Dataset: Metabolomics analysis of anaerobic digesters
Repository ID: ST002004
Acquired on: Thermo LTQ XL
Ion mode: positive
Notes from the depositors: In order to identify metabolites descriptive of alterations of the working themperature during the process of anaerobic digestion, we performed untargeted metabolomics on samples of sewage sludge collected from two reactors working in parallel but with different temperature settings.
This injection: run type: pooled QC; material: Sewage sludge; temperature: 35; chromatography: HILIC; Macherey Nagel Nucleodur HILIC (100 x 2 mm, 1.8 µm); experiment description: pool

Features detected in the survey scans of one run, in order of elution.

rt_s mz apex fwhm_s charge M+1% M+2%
707 104.070 1.1e4 5 - - -
708 217.061 1.1e5 13 - - -
708 300.946 4.6e4 34 - - -
708 321.047 1.6e4 11 - - -
708 124.087 1.3e4 15 - - -
709 180.987 6.2e4 20 - - -
709 452.148 1.4e4 15 - - -
709 308.079 1.4e4 6 - - -
709 187.003 1.3e4 21 - - -
710 325.073 9.5e4 25 - - -
710 331.081 3.9e4 16 - - -
710 220.941 1.2e4 22 - - -
710 286.254 8.7e3 11 - - -
710 136.940 2.4e5 79 - - -
710 81.988 6.2e4 25 - - -
710 286.098 1.9e4 5 - - -
710 308.077 1.7e4 6 - - -
710 347.032 1.6e4 6 - - -
710 178.924 1.4e4 11 - - -
711 239.043 3.2e4 15 - - -
711 153.063 8.7e3 6 - - -
712 212.106 3.0e4 11 - - -
712 76.075 3.0e4 16 - - -
713 195.079 2.3e5 16 - - -
713 82.026 3.8e4 9 - - -
713 308.105 3.1e4 8 - - -
713 98.919 1.4e4 21 - - -
715 165.109 5.7e4 33 - - -
715 324.077 1.9e4 11 - - -
716 96.921 3.6e4 27 - - -
716 233.035 2.7e4 18 - - -
717 212.106 2.2e4 6 - - -
717 255.017 1.8e4 15 - - -
718 326.065 5.4e4 11 - - -
718 325.050 2.3e4 32 - - -
718 285.975 2.2e4 21 - - -
718 64.008 1.4e4 33 - - -
718 597.173 1.2e4 6 - - -
718 106.996 1.2e4 18 - - -
718 507.327 9.2e3 9 - - -
718 286.121 4.2e4 27 - - -
718 204.141 2.8e4 15 - - -
718 330.060 1.4e4 6 - - -
718 66.149 1.2e4 88 - - -
718 266.157 1.1e4 12 - - -
718 76.503 9.5e3 12 - - -
718 362.025 9.0e3 7 - - -
719 82.026 3.1e4 12 - - -
719 186.991 1.7e4 11 - - -
719 368.051 1.3e4 17 - - -
719 158.012 1.1e4 21 - - -
719 104.999 1.1e4 11 - - -
719 286.044 8.4e3 15 - - -
721 222.005 3.2e4 49 - - -
721 201.026 1.4e4 33 - - -
722 165.109 5.2e4 4 - - -
722 286.106 4.1e4 29 - - -
722 164.106 2.5e4 13 - - -
722 382.028 2.2e4 63 - - -
722 311.095 1.9e4 23 - - -
722 459.634 1.6e4 17 - - -
722 121.974 1.1e4 10 - - -
723 360.958 3.5e4 21 - - -
723 65.012 1.2e4 15 - - -
723 242.962 9.4e3 4 - - -
724 80.948 4.9e4 22 - - -
724 81.988 4.4e4 11 - - -
724 286.128 2.0e4 14 - - -
724 286.183 1.0e4 10 - - -
724 193.143 8.5e3 7 - - -
725 308.088 3.7e4 16 - - -
725 265.111 1.6e4 18 - - -
725 277.062 1.0e4 7 - - -
725 609.175 6.7e4 66 - - -
725 288.117 3.5e4 23 - - -
725 138.938 3.1e4 33 - - -
725 330.061 1.4e4 14 - - -
725 375.250 8.3e3 8 - - -
726 593.201 3.1e5 105 - - -
726 268.097 4.0e4 28 - - -
726 112.895 1.1e4 24 - - -
726 615.185 1.1e4 11 - - -
726 140.068 1.0e4 7 - - -
726 246.207 1.0e4 11 - - -
727 96.922 2.7e4 10 - - -
729 331.081 3.1e4 11 - - -
729 286.254 9.8e3 11 - - -
730 308.090 4.6e4 11 - - -
730 101.071 2.2e4 51 - - -
730 324.076 2.1e4 5 - - -
730 114.091 1.5e4 36 - - -
730 142.938 1.5e4 35 - - -
730 90.091 1.3e4 13 - - -
730 199.180 8.9e3 6 - - -
730 193.142 7.9e3 9 - - -
731 81.988 5.8e4 20 - - -
731 308.078 1.7e4 27 - - -
731 307.939 8.1e3 15 - - -
732 308.106 4.6e4 12 - - -
732 471.353 1.7e4 12 - - -
732 324.060 1.5e4 19 - - -
732 310.103 1.1e4 4 - - -
733 450.649 1.2e5 36 2 36 -
733 594.204 5.4e4 42 - - -
733 593.702 2.9e4 16 - - -
733 601.189 2.6e4 8 - - -
733 270.001 1.7e4 5 - - -
733 493.334 1.0e4 9 - - -
733 384.025 1.0e4 17 - - -
733 164.920 7.8e3 11 - - -
734 286.125 1.8e4 7 - - -
734 77.071 1.4e4 12 - - -
734 286.970 9.1e3 10 - - -
735 165.109 6.9e4 14 - - -
735 286.101 2.2e4 18 - - -
736 288.110 2.0e5 108 - - -
736 326.067 7.6e4 31 - - -
737 459.137 2.7e4 10 - - -
737 391.102 8.1e3 9 - - -
738 286.130 1.9e4 6 - - -
738 199.180 8.9e3 12 - - -
739 104.107 8.8e4 13 - - -
739 311.095 1.9e4 33 - - -
739 601.690 1.8e4 45 2 73 -
739 375.250 1.0e4 19 - - -
740 286.106 5.5e4 11 - - -
740 268.103 4.1e4 81 - - -
740 164.106 3.8e4 6 - - -
740 386.073 2.9e4 61 - - -
740 286.093 1.3e4 11 - - -
740 285.974 1.1e4 9 - - -
740 426.987 1.1e4 7 - - -
740 286.136 8.9e3 10 - - -
740 242.087 7.9e3 13 - - -
740 240.109 9.0e3 9 - - -
741 96.922 3.7e4 23 - - -
742 344.167 3.1e5 44 - - -
742 130.159 2.3e5 37 - - -
742 74.096 1.3e5 28 - - -
742 325.073 9.7e4 15 - - -
742 165.109 9.2e4 9 - - -
742 212.086 4.1e4 84 - - -
742 459.137 2.4e4 27 2 79 -
742 60.063 1.6e4 28 - - -
742 368.051 1.3e4 26 - - -
742 270.093 1.1e4 9 - - -
743 451.646 2.8e4 32 - - -
743 98.919 1.2e4 42 - - -
744 697.522 2.2e4 12 1 41 -
744 391.284 1.7e4 44 - - -
744 332.074 1.4e4 7 - - -
745 308.090 4.2e4 15 - - -
745 366.054 3.7e4 39 - - -
745 166.016 1.1e4 5 - - -
746 101.071 1.5e4 11 - - -
748 80.948 2.7e4 13 - - -
748 193.141 1.2e4 12 - - -
748 364.091 4.9e4 102 - - -
748 286.106 4.2e4 20 - - -
748 324.061 1.6e4 8 - - -
750 345.170 3.6e4 32 - - -
750 308.111 1.3e4 7 - - -
750 451.653 1.1e4 9 - - -
750 193.145 1.1e4 6 - - -
751 214.084 1.7e4 41 - - -
751 164.103 1.6e4 10 - - -
751 507.328 1.3e4 13 - - -
751 308.079 1.1e4 12 - - -
751 124.094 8.6e3 7 - - -
752 346.163 2.0e4 24 - - -
752 286.097 1.9e4 18 - - -
752 176.139 1.7e4 30 - - -
752 602.190 1.5e4 7 - - -
752 243.287 1.5e4 4 - - -
752 402.047 1.4e4 59 - - -
752 308.112 1.4e4 12 - - -
753 277.062 9.9e3 10 - - -
754 452.147 1.6e4 21 - - -
754 151.096 1.3e4 38 - - -
754 207.159 1.2e4 57 - - -
755 104.107 5.0e4 17 - - -
755 458.635 4.6e4 32 - - -
755 170.128 3.4e4 56 - - -
755 384.025 1.2e4 14 - - -
755 168.122 9.8e3 12 - - -
755 199.180 9.3e3 9 - - -
757 473.339 1.9e4 12 2 60 -
757 460.136 1.1e4 6 - - -
758 326.068 7.2e4 14 - - -
758 158.996 3.2e4 19 - - -
758 112.895 1.6e4 38 - - -
758 286.254 1.1e4 62 - - -
758 285.973 1.1e4 14 - - -
759 286.121 4.4e4 43 - - -
759 286.044 9.6e3 13 - - -
760 82.026 3.0e4 22 - - -
762 80.948 2.7e4 22 - - -
762 324.060 1.3e4 11 - - -
762 611.172 1.1e4 4 - - -
763 594.206 3.8e4 11 - - -
